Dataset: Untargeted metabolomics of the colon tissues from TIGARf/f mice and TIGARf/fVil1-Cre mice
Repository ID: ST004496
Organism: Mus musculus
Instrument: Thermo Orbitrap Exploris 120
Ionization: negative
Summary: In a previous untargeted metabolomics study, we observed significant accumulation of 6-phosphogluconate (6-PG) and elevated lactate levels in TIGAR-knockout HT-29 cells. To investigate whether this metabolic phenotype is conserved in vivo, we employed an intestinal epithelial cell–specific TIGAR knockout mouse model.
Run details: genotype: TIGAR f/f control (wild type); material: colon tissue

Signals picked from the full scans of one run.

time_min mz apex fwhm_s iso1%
3.78 141.0169 2.9e6 1 -
3.78 454.9172 1.8e6 5 26
3.78 688.8089 7.7e5 8 -
3.78 825.8143 3.8e5 3 -
3.78 784.7880 1.1e6 8 21
3.78 534.8832 3.7e5 4 -
3.78 310.9344 8.0e5 7 -
3.78 590.8321 4.1e5 7 -
3.79 630.9019 1.5e6 11 -
3.79 686.8109 1.4e6 8 20
3.79 506.8881 5.9e5 8 -
3.79 534.9226 4.5e5 11 -
3.79 882.7647 9.5e5 8 -
3.79 826.8559 6.5e5 9 -
3.79 982.7397 6.2e5 5 -
3.79 604.8652 4.5e5 8 -
3.81 179.0561 1.6e6 2 -
3.81 396.9790 5.9e5 7 -
3.82 336.9710 3.1e6 8 11
3.82 238.9939 1.9e6 6 -
3.83 299.0025 5.8e5 13 -
3.83 494.9563 5.4e5 10 -
3.83 157.9942 2.7e6 4 -
3.84 102.0561 3.7e5 3 -
3.84 112.0517 7.4e5 2 -
3.84 114.0561 5.5e5 4 -
3.85 203.0231 5.2e5 12 -
3.86 168.9894 8.9e5 4 6
3.86 105.0194 7.2e5 10 -
3.86 102.0561 4.7e5 2 -
3.87 201.0255 3.2e6 5 15
3.87 142.0203 3.8e5 11 -
3.87 180.0595 5.5e5 2 -
3.88 201.1245 4.0e5 4 10
3.88 320.9971 5.0e5 6 -
3.88 418.9736 3.5e5 6 13
3.88 143.0349 3.4e5 1 -
3.89 135.0299 6.2e5 3 -
3.89 173.0931 9.3e5 2 -
3.90 201.0255 3.2e6 5 7
